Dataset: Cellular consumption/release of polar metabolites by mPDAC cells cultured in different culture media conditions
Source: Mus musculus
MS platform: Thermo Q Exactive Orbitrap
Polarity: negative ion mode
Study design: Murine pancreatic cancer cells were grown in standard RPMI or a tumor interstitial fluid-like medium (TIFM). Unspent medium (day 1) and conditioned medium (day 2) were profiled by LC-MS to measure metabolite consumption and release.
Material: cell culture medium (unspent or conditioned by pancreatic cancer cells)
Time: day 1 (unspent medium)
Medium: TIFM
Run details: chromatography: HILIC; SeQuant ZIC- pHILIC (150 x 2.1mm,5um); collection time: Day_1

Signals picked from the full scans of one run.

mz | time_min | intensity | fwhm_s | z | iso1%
116.935 | 3.66 | 4.9e4 | 16 | - | -
189.042 | 3.66 | 3.1e4 | 8 | - | -
175.063 | 3.66 | 2.4e4 | 11 | - | -
117.057 | 3.68 | 5.5e4 | 14 | - | -
159.485 | 3.68 | 3.7e4 | 28 | - | -
187.907 | 3.68 | 3.1e4 | 20 | - | -
132.930 | 3.68 | 2.9e4 | 23 | - | -
263.079 | 3.68 | 2.6e4 | 17 | - | -
144.917 | 3.68 | 2.4e4 | 17 | - | -
130.932 | 3.70 | 6.4e4 | 5 | - | -
203.836 | 3.70 | 5.5e4 | 13 | - | -
169.851 | 3.70 | 4.5e4 | 22 | - | -
114.903 | 3.70 | 2.6e4 | 17 | - | -
93.010 | 3.70 | 2.2e4 | 56 | - | -
242.015 | 3.72 | 1.0e5 | 11 | - | -
132.869 | 3.72 | 4.1e4 | 18 | - | -
167.853 | 3.72 | 3.1e4 | 14 | - | -
637.912 | 3.72 | 2.2e4 | 10 | - | -
277.966 | 3.74 | 4.0e4 | 41 | - | -
865.169 | 3.74 | 2.1e4 | 28 | - | -
159.541 | 3.74 | 2.0e4 | 85 | - | -
206.050 | 3.76 | 4.2e4 | 11 | - | -
229.041 | 3.76 | 2.7e4 | 8 | - | -
420.858 | 3.76 | 2.1e4 | 88 | - | -
146.029 | 3.78 | 4.6e4 | 12 | - | -
423.932 | 3.78 | 3.5e4 | 8 | - | -
166.959 | 3.81 | 6.0e4 | 154 | - | -
75.012 | 3.81 | 4.9e4 | 11 | - | -
130.932 | 3.81 | 2.7e4 | 6 | - | -
637.927 | 3.81 | 2.7e4 | 13 | - | -
376.937 | 3.83 | 2.5e4 | 9 | - | -
176.040 | 3.85 | 2.1e5 | 13 | 1 | 9
101.025 | 3.85 | 1.7e5 | 12 | - | -
298.959 | 3.85 | 1.4e5 | 10 | - | -
350.007 | 3.85 | 2.6e4 | 8 | - | -
114.021 | 3.85 | 2.3e4 | 21 | - | -
126.988 | 3.87 | 2.6e4 | 12 | - | -
153.983 | 3.95 | 1.6e5 | 13 | - | -
357.035 | 3.95 | 5.3e4 | 13 | - | -
125.901 | 3.95 | 4.0e4 | 16 | - | -
423.942 | 3.95 | 3.1e4 | 19 | - | -
351.863 | 3.95 | 2.1e4 | 32 | - | -
139.078 | 3.97 | 3.5e4 | 13 | - | -
290.896 | 3.97 | 2.0e4 | 41 | - | -
191.058 | 3.99 | 1.1e5 | 15 | 1 | 9
141.925 | 3.99 | 4.3e4 | 24 | - | -
205.093 | 3.99 | 2.4e4 | 21 | - | -
379.146 | 4.01 | 2.9e4 | 17 | - | -
76.971 | 4.03 | 1.2e5 | 28 | - | -
138.069 | 4.03 | 3.7e4 | 10 | - | -
637.916 | 4.03 | 2.5e4 | 11 | - | -
192.090 | 4.05 | 4.2e4 | 13 | - | -
423.958 | 4.05 | 2.7e4 | 9 | - | -
147.068 | 4.07 | 8.5e4 | 11 | - | -
335.905 | 4.07 | 3.1e4 | 91 | - | -
267.093 | 4.09 | 2.3e5 | 15 | 1 | 16
168.068 | 4.09 | 3.1e4 | 12 | - | -
87.046 | 4.09 | 2.7e4 | 77 | - | -
138.040 | 4.11 | 4.0e4 | 6 | - | -
159.068 | 4.11 | 3.6e4 | 28 | - | -
423.932 | 4.15 | 3.7e4 | 11 | - | -
137.988 | 4.15 | 2.5e4 | 11 | - | -
144.068 | 4.15 | 2.0e4 | 26 | - | -
91.031 | 4.19 | 3.4e4 | 42 | - | -
193.102 | 4.19 | 2.8e4 | 24 | - | -
637.935 | 4.19 | 2.5e4 | 5 | - | -
159.488 | 4.19 | 2.4e4 | 10 | - | -
119.977 | 4.19 | 2.0e4 | 11 | - | -
132.031 | 4.19 | 2.0e4 | 57 | - | -
133.993 | 4.21 | 1.8e5 | 13 | - | -
336.901 | 4.21 | 1.2e5 | 92 | - | -
145.052 | 4.23 | 2.3e4 | 30 | - | -
227.999 | 4.23 | 2.1e4 | 12 | - | -
94.978 | 4.25 | 4.0e4 | 68 | - | -
474.846 | 4.25 | 2.1e4 | 27 | - | -
163.092 | 4.27 | 3.9e4 | 10 | - | -
358.883 | 4.27 | 3.6e4 | 28 | - | -
159.480 | 4.27 | 3.5e4 | 13 | - | -
192.035 | 4.27 | 3.1e4 | 17 | - | -
213.014 | 4.27 | 2.5e4 | 22 | - | -
80.012 | 4.29 | 1.1e5 | 136 | - | -
111.016 | 4.29 | 6.5e4 | 7 | - | -
194.048 | 4.31 | 7.7e4 | 12 | - | -
111.009 | 4.31 | 4.9e4 | 7 | - | -
141.925 | 4.31 | 3.3e4 | 6 | - | -
111.031 | 4.31 | 2.9e4 | 5 | - | -
131.495 | 4.31 | 2.6e4 | 11 | - | -
423.965 | 4.31 | 2.6e4 | 7 | - | -
111.028 | 4.31 | 2.0e4 | 10 | - | -
284.988 | 4.33 | 4.4e4 | 13 | - | -
78.920 | 4.33 | 3.3e4 | 16 | - | -
172.996 | 4.33 | 3.3e4 | 8 | - | -
865.187 | 4.33 | 2.2e4 | 47 | - | -
76.971 | 4.35 | 1.1e5 | 16 | - | -
112.018 | 4.35 | 1.0e5 | 10 | - | -
151.014 | 4.35 | 8.3e4 | 11 | - | -
298.916 | 4.35 | 8.1e4 | 111 | - | -
135.946 | 4.35 | 7.2e4 | 140 | - | -
126.954 | 4.35 | 3.2e4 | 13 | - | -
294.906 | 4.35 | 2.6e4 | 11 | - | -
637.926 | 4.35 | 2.5e4 | 21 | - | -
440.876 | 4.35 | 2.4e4 | 40 | - | -
360.891 | 4.35 | 2.4e4 | 13 | - | -
357.104 | 4.37 | 4.1e4 | 15 | - | -
115.034 | 4.37 | 2.7e4 | 12 | - | -
255.994 | 4.39 | 2.2e4 | 11 | - | -
212.004 | 4.41 | 5.7e4 | 16 | - | -
141.925 | 4.41 | 3.7e4 | 73 | - | -
197.825 | 4.45 | 2.1e4 | 7 | - | -
133.648 | 4.45 | 2.0e4 | 5 | - | -
159.424 | 4.45 | 2.0e4 | 84 | - | -
423.931 | 4.47 | 3.5e4 | 12 | - | -
183.029 | 4.47 | 2.6e4 | 8 | - | -
161.055 | 4.49 | 2.8e4 | 12 | - | -
378.035 | 4.49 | 2.7e4 | 16 | - | -
335.014 | 4.51 | 8.7e4 | 12 | - | -
137.942 | 4.51 | 3.7e4 | 29 | - | -
188.067 | 4.51 | 3.3e4 | 23 | - | -
136.993 | 4.51 | 3.1e4 | 12 | - | -
144.050 | 4.53 | 2.1e5 | 16 | - | -
334.955 | 4.53 | 2.2e4 | 8 | - | -
299.916 | 4.53 | 2.0e4 | 35 | - | -
281.110 | 4.55 | 5.7e4 | 16 | - | -
181.102 | 4.57 | 1.3e5 | 16 | - | -
267.093 | 4.57 | 4.4e4 | 16 | - | -
159.480 | 4.59 | 3.5e4 | 12 | - | -
270.891 | 4.61 | 4.0e4 | 44 | - | -
137.988 | 4.61 | 2.3e4 | 42 | - | -
415.982 | 4.63 | 3.4e4 | 15 | - | -
199.956 | 4.63 | 2.0e4 | 83 | - | -
76.971 | 4.66 | 1.3e5 | 13 | - | -
115.041 | 4.66 | 5.5e4 | 18 | - | -
186.042 | 4.66 | 2.5e4 | 12 | - | -
380.866 | 4.66 | 2.3e4 | 34 | - | -
77.015 | 4.68 | 4.8e4 | 16 | - | -
115.922 | 4.68 | 2.5e4 | 41 | - | -
233.976 | 4.68 | 2.2e4 | 53 | - | -
115.005 | 4.70 | 3.0e4 | 22 | - | -
553.750 | 4.70 | 2.2e4 | 8 | - | -
145.985 | 4.72 | 2.4e4 | 96 | - | -
276.934 | 4.74 | 8.3e4 | 175 | - | -
159.483 | 4.74 | 3.2e4 | 16 | - | -
398.877 | 4.74 | 3.0e4 | 19 | - | -
376.894 | 4.74 | 2.2e4 | 75 | - | -
540.835 | 4.74 | 2.1e4 | 70 | - | -
252.886 | 4.78 | 8.0e4 | 55 | - | -
77.015 | 4.78 | 7.2e4 | 6 | - | -
337.901 | 4.78 | 2.7e4 | 64 | - | -
259.923 | 4.78 | 2.1e4 | 40 | - | -
254.884 | 4.80 | 8.2e4 | 54 | - | -
115.004 | 4.82 | 2.8e4 | 8 | - | -
330.864 | 4.82 | 2.0e4 | 37 | - | -
139.065 | 4.84 | 2.0e5 | 16 | - | -
485.138 | 4.84 | 3.1e4 | 32 | - | -
134.048 | 4.84 | 2.9e4 | 32 | - | -
338.898 | 4.84 | 2.0e4 | 30 | - | -
118.034 | 4.86 | 5.6e4 | 13 | - | -
310.905 | 4.86 | 4.1e4 | 39 | - | -
85.005 | 4.86 | 2.6e4 | 19 | - | -
194.942 | 4.86 | 2.4e4 | 19 | - | -
140.979 | 4.86 | 2.1e4 | 66 | - | -
100.023 | 4.86 | 2.0e4 | 8 | - | -
90.020 | 4.88 | 1.8e5 | 13 | - | -
220.105 | 4.88 | 2.1e4 | 15 | - | -
184.970 | 4.90 | 4.3e4 | 187 | - | -
220.938 | 4.90 | 4.1e4 | 113 | - | -
414.879 | 4.90 | 3.9e4 | 67 | - | -
389.095 | 4.94 | 5.0e4 | 15 | - | -
280.117 | 4.94 | 2.0e4 | 19 | - | -
76.971 | 4.96 | 1.3e5 | 22 | - | -
228.934 | 4.96 | 4.5e4 | 111 | - | -
185.014 | 4.98 | 5.6e4 | 10 | - | -
77.015 | 4.98 | 5.4e4 | 29 | - | -
159.486 | 4.98 | 3.1e4 | 18 | - | -
115.005 | 4.98 | 3.0e4 | 19 | - | -
362.921 | 4.98 | 2.6e4 | 11 | - | -
164.037 | 4.98 | 2.0e4 | 35 | - | -
284.943 | 5.00 | 1.5e5 | 12 | - | -
122.969 | 5.00 | 6.5e4 | 209 | - | -
132.014 | 5.00 | 4.6e4 | 14 | - | -
277.966 | 5.00 | 4.5e4 | 51 | - | -
285.943 | 5.00 | 2.1e4 | 14 | - | -
131.036 | 5.02 | 3.5e4 | 18 | - | -
423.967 | 5.02 | 2.6e4 | 7 | - | -
137.968 | 5.02 | 2.1e4 | 12 | - | -
286.940 | 5.02 | 2.0e4 | 12 | - | -
176.897 | 5.02 | 2.0e4 | 92 | - | -
160.009 | 5.08 | 5.5e4 | 17 | - | -
313.934 | 5.08 | 5.0e4 | 14 | - | -
409.088 | 5.08 | 2.4e4 | 16 | - | -
104.004 | 5.08 | 2.2e4 | 11 | - | -
637.921 | 5.08 | 2.0e4 | 11 | - | -
320.898 | 5.10 | 4.1e4 | 105 | - | -
83.037 | 5.10 | 3.7e4 | 11 | - | -
188.941 | 5.12 | 7.6e4 | 118 | - | -
322.080 | 5.12 | 5.7e4 | 18 | - | -
290.896 | 5.12 | 2.6e4 | 13 | - | -
226.132 | 5.12 | 2.1e4 | 14 | - | -
208.936 | 5.14 | 8.0e4 | 24 | - | -
94.984 | 5.14 | 4.0e4 | 31 | - | -
122.026 | 5.14 | 2.8e4 | 47 | - | -
240.087 | 5.14 | 2.0e4 | 13 | - | -
290.132 | 5.14 | 2.0e4 | 11 | - | -
281.101 | 5.16 | 8.2e4 | 12 | - | -
149.048 | 5.16 | 5.2e4 | 16 | - | -
297.920 | 5.16 | 3.2e4 | 11 | - | -
236.955 | 5.16 | 3.1e4 | 19 | - | -
399.061 | 5.18 | 2.5e4 | 18 | - | -
392.072 | 5.20 | 1.2e5 | 19 | 1 | 19
129.020 | 5.20 | 4.8e4 | 29 | - | -
113.050 | 5.20 | 2.7e4 | 11 | - | -
206.952 | 5.20 | 2.0e4 | 92 | - | -
240.145 | 5.20 | 2.0e4 | 11 | - | -
400.058 | 5.22 | 9.0e4 | 19 | 1 | 15
423.935 | 5.22 | 3.9e4 | 10 | - | -
401.102 | 5.22 | 3.2e4 | 16 | - | -
152.048 | 5.22 | 2.1e4 | 18 | - | -
76.971 | 5.24 | 1.3e5 | 7 | - | -
210.933 | 5.24 | 3.2e4 | 23 | - | -
134.037 | 5.26 | 7.1e4 | 16 | - | -
162.962 | 5.26 | 2.9e4 | 20 | - | -
115.922 | 5.26 | 2.8e4 | 45 | - | -
148.045 | 5.26 | 2.0e4 | 16 | - | -
80.012 | 5.28 | 1.0e5 | 171 | - | -
334.899 | 5.28 | 2.6e4 | 14 | - | -
117.057 | 5.28 | 2.1e4 | 12 | - | -
145.025 | 5.30 | 7.2e4 | 19 | - | -
116.961 | 5.30 | 2.1e4 | 54 | - | -
256.921 | 5.32 | 1.4e5 | 11 | - | -
76.971 | 5.32 | 1.2e5 | 7 | - | -
258.918 | 5.32 | 4.1e4 | 14 | - | -
82.955 | 5.34 | 2.3e5 | 13 | - | -
338.040 | 5.34 | 1.9e5 | 26 | 1 | 15
260.062 | 5.34 | 3.2e4 | 14 | - | -
243.082 | 5.34 | 2.6e4 | 18 | - | -
84.952 | 5.36 | 8.2e4 | 10 | - | -
523.372 | 5.36 | 2.0e4 | 13 | - | -
462.177 | 5.38 | 4.6e4 | 11 | - | -
227.999 | 5.38 | 3.8e4 | 20 | - | -
153.088 | 5.40 | 5.7e4 | 16 | - | -
159.486 | 5.40 | 3.2e4 | 13 | - | -
77.015 | 5.42 | 6.8e4 | 47 | - | -
173.103 | 5.42 | 5.0e4 | 16 | - | -
115.005 | 5.42 | 3.0e4 | 13 | - | -
179.087 | 5.42 | 2.6e4 | 14 | - | -
93.010 | 5.42 | 2.0e4 | 38 | - | -
133.062 | 5.44 | 8.6e4 | 17 | - | -
481.198 | 5.44 | 8.3e4 | 17 | - | -
424.020 | 5.44 | 4.0e4 | 17 | - | -
88.041 | 5.44 | 3.2e4 | 14 | - | -
583.275 | 5.44 | 3.0e4 | 18 | - | -
446.999 | 5.44 | 2.6e4 | 7 | - | -
556.246 | 5.44 | 2.1e4 | 18 | - | -
279.041 | 5.46 | 2.1e5 | 16 | 1 | 12
425.017 | 5.46 | 1.4e5 | 22 | - | -
361.001 | 5.46 | 1.1e5 | 17 | 1 | 18
327.047 | 5.46 | 9.0e4 | 17 | - | -
147.046 | 5.46 | 6.4e4 | 11 | - | -
381.010 | 5.46 | 4.2e4 | 25 | - | -
94.985 | 5.46 | 3.8e4 | 37 | - | -
598.984 | 5.46 | 3.8e4 | 17 | - | -
170.033 | 5.46 | 3.7e4 | 17 | - | -
286.070 | 5.46 | 3.4e4 | 14 | - | -
509.221 | 5.46 | 2.0e4 | 20 | - | -
348.072 | 5.48 | 2.0e5 | 17 | 1 | 16
495.122 | 5.48 | 1.7e5 | 12 | 1 | 21
135.069 | 5.48 | 1.2e5 | 17 | - | -
265.046 | 5.48 | 1.1e5 | 22 | - | -
487.136 | 5.48 | 1.0e5 | 12 | 1 | 27
494.125 | 5.48 | 4.3e4 | 13 | - | -
365.050 | 5.48 | 4.1e4 | 16 | - | -
159.489 | 5.48 | 3.6e4 | 44 | - | -
164.066 | 5.48 | 3.1e4 | 10 | - | -
591.111 | 5.48 | 2.1e4 | 12 | - | -
509.118 | 5.48 | 2.0e4 | 14 | - | -
322.991 | 5.50 | 1.7e5 | 19 | - | -
76.971 | 5.50 | 1.5e5 | 10 | - | -
305.039 | 5.50 | 6.7e4 | 19 | - | -
415.070 | 5.50 | 3.9e4 | 14 | - | -
105.003 | 5.50 | 3.7e4 | 25 | - | -
541.226 | 5.50 | 2.5e4 | 17 | - | -
137.988 | 5.50 | 2.1e4 | 17 | - | -
281.038 | 5.52 | 7.4e4 | 16 | - | -
304.081 | 5.52 | 6.4e4 | 17 | - | -
342.991 | 5.52 | 5.8e4 | 16 | - | -
147.046 | 5.52 | 5.1e4 | 6 | - | -
438.979 | 5.52 | 3.6e4 | 16 | - | -
669.089 | 5.52 | 3.6e4 | 10 | - | -
326.045 | 5.52 | 3.2e4 | 16 | - | -
637.944 | 5.52 | 3.1e4 | 43 | - | -
324.989 | 5.54 | 1.7e5 | 19 | 1 | 11
555.244 | 5.54 | 5.8e4 | 20 | - | -
569.259 | 5.54 | 4.7e4 | 23 | - | -
502.995 | 5.54 | 4.7e4 | 23 | - | -
200.058 | 5.54 | 3.7e4 | 14 | - | -
426.018 | 5.54 | 2.5e4 | 19 | - | -
369.021 | 5.54 | 2.1e4 | 22 | - | -
131.055 | 5.54 | 2.1e4 | 12 | - | -
325.047 | 5.56 | 7.7e4 | 13 | - | -
181.052 | 5.56 | 3.5e4 | 14 | - | -
371.012 | 5.56 | 3.0e4 | 10 | - | -
443.027 | 5.56 | 2.5e4 | 14 | - | -
118.042 | 5.56 | 2.0e4 | 14 | - | -
94.051 | 5.60 | 1.8e5 | 5 | - | -
166.019 | 5.60 | 2.2e4 | 20 | - | -
192.034 | 5.60 | 2.0e4 | 22 | - | -
265.077 | 5.62 | 4.9e4 | 20 | - | -
392.144 | 5.64 | 1.2e5 | 13 | - | -
196.030 | 5.64 | 3.9e4 | 18 | - | -
137.942 | 5.64 | 3.1e4 | 26 | - | -
423.964 | 5.64 | 2.8e4 | 8 | - | -
386.124 | 5.66 | 8.5e4 | 13 | 1 | 19
135.946 | 5.66 | 5.8e4 | 39 | - | -
351.863 | 5.68 | 3.0e4 | 18 | - | -
118.928 | 5.68 | 2.7e4 | 14 | - | -
192.913 | 5.72 | 1.2e5 | 154 | - | -
273.885 | 5.72 | 1.1e5 | 36 | - | -
196.905 | 5.72 | 1.1e5 | 35 | - | -
274.883 | 5.72 | 6.0e4 | 36 | - | -
196.912 | 5.72 | 3.7e4 | 43 | - | -
517.042 | 5.72 | 3.3e4 | 17 | - | -
400.017 | 5.72 | 2.4e4 | 12 | - | -
93.048 | 5.72 | 2.3e4 | 7 | - | -
587.147 | 5.72 | 2.2e4 | 19 | - | -
227.131 | 5.72 | 2.0e4 | 41 | - | -
316.019 | 5.74 | 2.1e5 | 13 | 1 | 10
76.971 | 5.74 | 1.6e5 | 18 | - | -
350.864 | 5.74 | 1.1e5 | 29 | - | -
154.949 | 5.74 | 8.8e4 | 35 | - | -
252.886 | 5.74 | 8.1e4 | 31 | - | -
209.117 | 5.74 | 7.6e4 | 18 | - | -
147.069 | 5.74 | 6.8e4 | 16 | - | -
379.104 | 5.74 | 6.6e4 | 16 | - | -
74.024 | 5.74 | 5.6e4 | 14 | - | -
277.966 | 5.74 | 4.0e4 | 30 | - | -
159.491 | 5.74 | 3.6e4 | 18 | - | -
323.039 | 5.74 | 3.1e4 | 8 | - | -
485.138 | 5.74 | 2.7e4 | 24 | - | -
132.031 | 5.74 | 2.5e4 | 28 | - | -
244.061 | 5.74 | 2.2e4 | 19 | - | -
176.897 | 5.74 | 2.1e4 | 27 | - | -
232.927 | 5.76 | 1.3e5 | 35 | - | -
173.959 | 5.76 | 1.1e5 | 40 | - | -
335.905 | 5.76 | 3.4e4 | 38 | - | -
337.901 | 5.76 | 3.1e4 | 30 | - | -
499.153 | 5.76 | 3.1e4 | 25 | - | -
233.976 | 5.76 | 2.2e4 | 26 | - | -
330.864 | 5.76 | 2.2e4 | 17 | - | -
242.105 | 5.76 | 2.0e4 | 14 | - | -
324.036 | 5.76 | 2.0e4 | 17 | - | -
310.905 | 5.78 | 4.8e4 | 18 | - | -
198.026 | 5.78 | 3.4e4 | 16 | - | -
344.079 | 5.78 | 3.2e4 | 32 | - | -
637.956 | 5.78 | 2.9e4 | 19 | - | -
208.936 | 5.80 | 8.6e4 | 33 | - | -
119.051 | 5.80 | 6.6e4 | 14 | - | -
188.094 | 5.80 | 6.1e4 | 29 | - | -
106.051 | 5.80 | 4.3e4 | 14 | - | -
284.112 | 5.80 | 3.6e4 | 12 | - | -
94.973 | 5.80 | 3.1e4 | 8 | - | -
135.017 | 5.80 | 2.4e4 | 18 | - | -
174.956 | 5.82 | 7.8e4 | 36 | - | -
91.041 | 5.82 | 6.0e4 | 20 | - | -
96.986 | 5.82 | 4.5e4 | 120 | - | -
278.092 | 5.82 | 2.9e4 | 12 | - | -
412.095 | 5.82 | 2.6e4 | 16 | - | -
343.076 | 5.84 | 1.7e5 | 31 | - | -
171.034 | 5.84 | 3.3e4 | 21 | - | -
135.027 | 5.85 | 8.1e4 | 11 | - | -
163.064 | 5.85 | 3.4e4 | 15 | - | -
637.945 | 5.85 | 2.5e4 | 10 | - | -
104.004 | 5.85 | 2.2e4 | 31 | - | -
163.989 | 5.85 | 2.0e4 | 20 | - | -
131.038 | 5.87 | 1.2e5 | 18 | - | -
411.093 | 5.87 | 8.9e4 | 31 | - | -
219.015 | 5.87 | 5.0e4 | 18 | - | -
210.934 | 5.87 | 4.1e4 | 18 | - | -
250.953 | 5.87 | 3.7e4 | 14 | - | -
298.071 | 5.87 | 3.3e4 | 12 | - | -
416.945 | 5.87 | 2.6e4 | 18 | - | -
275.938 | 5.87 | 2.6e4 | 26 | - | -
156.068 | 5.87 | 2.4e4 | 42 | - | -
412.974 | 5.87 | 2.1e4 | 14 | - | -
516.905 | 5.87 | 2.0e4 | 15 | - | -
308.999 | 5.89 | 2.0e5 | 17 | - | -
76.971 | 5.89 | 1.6e5 | 13 | - | -
271.072 | 5.89 | 1.3e5 | 15 | 1 | 14
136.029 | 5.89 | 1.2e5 | 18 | - | -
315.036 | 5.89 | 1.0e5 | 13 | - | -
337.019 | 5.89 | 6.7e4 | 14 | - | -
234.958 | 5.89 | 6.3e4 | 13 | - | -
337.030 | 5.89 | 4.6e4 | 14 | - | -
207.006 | 5.89 | 3.3e4 | 11 | - | -
380.909 | 5.89 | 2.9e4 | 19 | - | -
423.930 | 5.89 | 2.4e4 | 8 | - | -
494.923 | 5.89 | 2.0e4 | 10 | - | -
346.122 | 5.89 | 2.0e4 | 7 | - | -
197.007 | 5.93 | 9.4e4 | 19 | - | -
254.884 | 5.93 | 8.6e4 | 32 | - | -
226.085 | 5.93 | 4.4e4 | 14 | - | -
